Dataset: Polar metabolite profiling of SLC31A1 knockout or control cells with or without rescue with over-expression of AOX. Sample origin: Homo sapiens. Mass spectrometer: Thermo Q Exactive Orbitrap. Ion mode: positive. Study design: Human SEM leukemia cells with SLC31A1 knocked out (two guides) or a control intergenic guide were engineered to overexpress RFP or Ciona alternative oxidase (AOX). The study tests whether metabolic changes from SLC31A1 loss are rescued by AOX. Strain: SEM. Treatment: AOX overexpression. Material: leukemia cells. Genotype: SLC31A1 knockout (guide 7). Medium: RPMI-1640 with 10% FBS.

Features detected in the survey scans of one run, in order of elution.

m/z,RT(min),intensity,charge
198.185,14.11,2.5e4,-
176.116,14.14,3.7e5,1
158.092,14.14,3.0e5,1
138.105,14.14,1.1e5,-
253.096,14.14,6.5e4,-
75.075,14.14,5.7e4,-
157.108,14.14,4.3e4,-
828.252,14.14,3.8e4,-
263.104,14.14,2.7e4,-
211.169,14.14,2.4e4,-
184.181,14.16,1.0e5,-
185.119,14.16,9.4e4,-
185.120,14.16,7.7e4,-
188.103,14.16,4.0e4,-
122.084,14.16,3.9e4,-
452.321,14.16,3.8e4,-
714.470,14.16,3.6e4,-
175.106,14.16,2.9e4,-
237.170,14.16,2.6e4,-
175.143,14.16,2.6e4,-
202.108,14.16,2.6e4,-
175.104,14.16,2.5e4,-
185.059,14.19,2.7e4,-
237.196,14.21,2.9e4,-
160.097,14.21,2.6e4,-
124.076,14.21,2.6e4,-
185.139,14.21,2.6e4,-
227.212,14.21,2.3e4,-
111.092,14.24,2.2e5,-
152.047,14.24,1.6e5,-
163.071,14.24,1.0e5,-
154.044,14.24,5.8e4,-
521.063,14.24,3.0e4,-
118.065,14.24,2.7e4,-
127.050,14.24,2.5e4,-
628.132,14.27,2.5e4,-
82.014,14.32,3.5e4,-
436.341,14.32,3.0e4,-
156.102,14.32,2.4e4,-
229.199,14.37,3.8e4,-
709.929,14.37,3.0e4,-
509.076,14.37,2.8e4,-
526.104,14.39,8.3e4,-
73.065,14.39,2.9e4,-
491.065,14.39,2.4e4,-
251.047,14.45,2.9e4,-
189.135,14.52,5.5e4,-
531.060,14.52,4.6e4,-
419.062,14.52,3.6e4,-
124.041,14.55,3.2e4,-
710.216,14.60,2.9e4,-
456.937,14.65,6.7e4,-
174.205,14.65,2.3e4,-
229.129,14.71,4.2e4,-
208.154,14.76,5.6e4,-
273.254,14.76,2.7e4,-
190.119,14.81,7.5e4,-
188.129,14.81,2.7e4,-
828.085,14.81,2.7e4,-
257.933,14.83,5.9e4,-
503.064,14.83,2.4e4,-
311.179,14.89,4.1e4,-
440.942,14.89,3.1e4,-
168.123,14.89,3.1e4,-
193.159,14.89,2.3e4,-
129.066,14.91,8.5e4,-
172.116,14.91,3.2e4,-
289.248,14.94,3.1e4,-
505.063,14.96,4.7e4,-
221.113,14.99,1.0e5,-
234.918,15.02,1.1e5,-
168.946,15.02,7.6e4,-
221.003,15.02,7.1e4,-
212.165,15.04,3.1e4,-
552.102,15.07,2.8e4,-
234.918,15.12,6.0e4,-
498.109,15.15,6.7e4,1
284.197,15.20,3.8e4,-
186.149,15.20,2.3e4,-
227.184,15.22,2.9e4,-
993.701,15.25,2.4e4,-
119.082,15.56,5.0e4,-
172.133,15.59,1.1e5,-
167.107,15.61,2.8e4,-
234.918,15.69,1.4e5,-
168.946,15.69,1.1e5,-
231.097,15.69,2.6e4,-
163.133,15.77,8.7e4,-
400.886,15.84,5.2e4,-
206.114,15.87,1.4e5,1
236.124,15.95,7.1e4,-
552.102,16.00,3.2e4,-
266.135,16.03,3.0e4,-
293.005,16.15,4.5e4,-
141.051,16.15,3.6e4,-
311.944,16.15,3.3e4,-
163.033,16.15,3.3e4,-
352.971,16.18,3.8e4,-
193.002,16.18,3.1e4,-
261.121,16.18,2.3e4,-
335.944,16.21,3.1e4,-
370.981,16.21,2.9e4,-
367.093,16.23,2.9e4,-
234.918,16.26,1.3e5,-
274.911,16.26,8.3e4,-
126.066,16.28,2.6e4,-
162.087,16.31,1.1e5,-
146.092,16.34,2.9e5,-
128.082,16.34,2.6e4,-
346.981,16.36,4.1e4,-
274.994,16.54,8.1e4,-
280.983,16.54,4.8e4,-
158.118,16.57,2.4e4,-
278.903,16.60,3.6e4,-
220.925,16.60,2.8e4,-
139.018,16.65,8.6e4,-
353.954,16.67,3.2e4,-
334.960,16.67,3.0e4,-
163.071,16.70,1.0e5,-
180.045,16.70,1.0e5,-
274.910,16.75,2.9e5,-
168.946,16.75,2.6e5,-
185.127,16.75,1.7e5,-
221.003,16.75,1.3e5,-
250.892,16.75,7.2e4,-
144.077,16.75,6.1e4,-
184.108,16.75,5.4e4,-
440.942,16.75,4.0e4,-
292.908,16.75,3.4e4,-
165.100,16.75,2.8e4,-
256.984,16.80,3.8e4,-
575.086,16.80,3.3e4,-
182.078,16.83,1.5e5,-
257.968,16.88,2.4e4,-
335.015,16.88,2.4e4,-
298.993,16.91,3.6e4,-
304.899,16.96,3.3e4,-
378.899,16.99,5.4e4,-
293.989,17.01,2.8e4,-
218.936,17.04,2.9e4,-
97.991,17.06,3.1e4,-
215.028,17.06,2.7e4,-
197.017,17.09,1.0e5,-
331.001,17.09,4.6e4,-
244.933,17.12,4.5e4,-
375.902,17.12,3.2e4,-
120.972,17.12,3.0e4,-
158.165,17.14,1.2e5,-
300.884,17.14,2.8e4,-
322.909,17.17,5.6e4,-
390.876,17.17,3.0e4,-
351.936,17.19,1.2e5,-
122.006,17.19,3.9e4,-
137.050,17.19,3.5e4,-
239.128,17.19,2.6e4,-
375.936,17.22,8.6e4,-
165.080,17.22,4.6e4,-
191.083,17.22,2.4e4,-
143.040,17.25,1.7e5,-
393.946,17.25,8.2e4,-
438.840,17.25,6.2e4,1
165.081,17.25,4.9e4,-
221.017,17.27,8.2e4,-
315.970,17.27,8.1e4,-
179.061,17.27,5.4e4,-
166.084,17.27,4.9e4,-
418.892,17.27,4.1e4,-
269.061,17.27,2.9e4,-
135.076,17.30,9.3e4,-
198.001,17.30,5.2e4,-
165.094,17.30,4.1e4,-
119.040,17.32,4.7e4,-
160.901,17.32,2.9e4,-
172.097,17.32,2.8e4,-
257.038,17.32,2.7e4,-
102.013,17.32,2.4e4,-
166.090,17.35,3.7e5,1
161.050,17.35,1.6e5,-
72.081,17.35,1.1e5,-
452.880,17.35,8.0e4,-
239.027,17.35,5.2e4,-
374.902,17.37,2.1e5,-
297.959,17.37,9.3e4,-
142.948,17.37,6.2e4,-
273.960,17.37,4.9e4,-
78.956,17.37,2.6e4,-
165.081,17.40,4.7e4,-
237.993,17.40,3.3e4,-
140.959,17.43,3.8e4,-
344.891,17.43,3.4e4,-
203.956,17.43,3.4e4,-
165.094,17.43,3.4e4,-
266.914,17.45,4.5e4,-
360.863,17.45,3.0e4,-
366.872,17.45,2.3e4,-
186.944,17.48,1.7e5,1
296.925,17.48,1.4e5,-
164.930,17.48,9.1e4,-
422.865,17.48,5.0e4,-
184.920,17.48,5.0e4,-
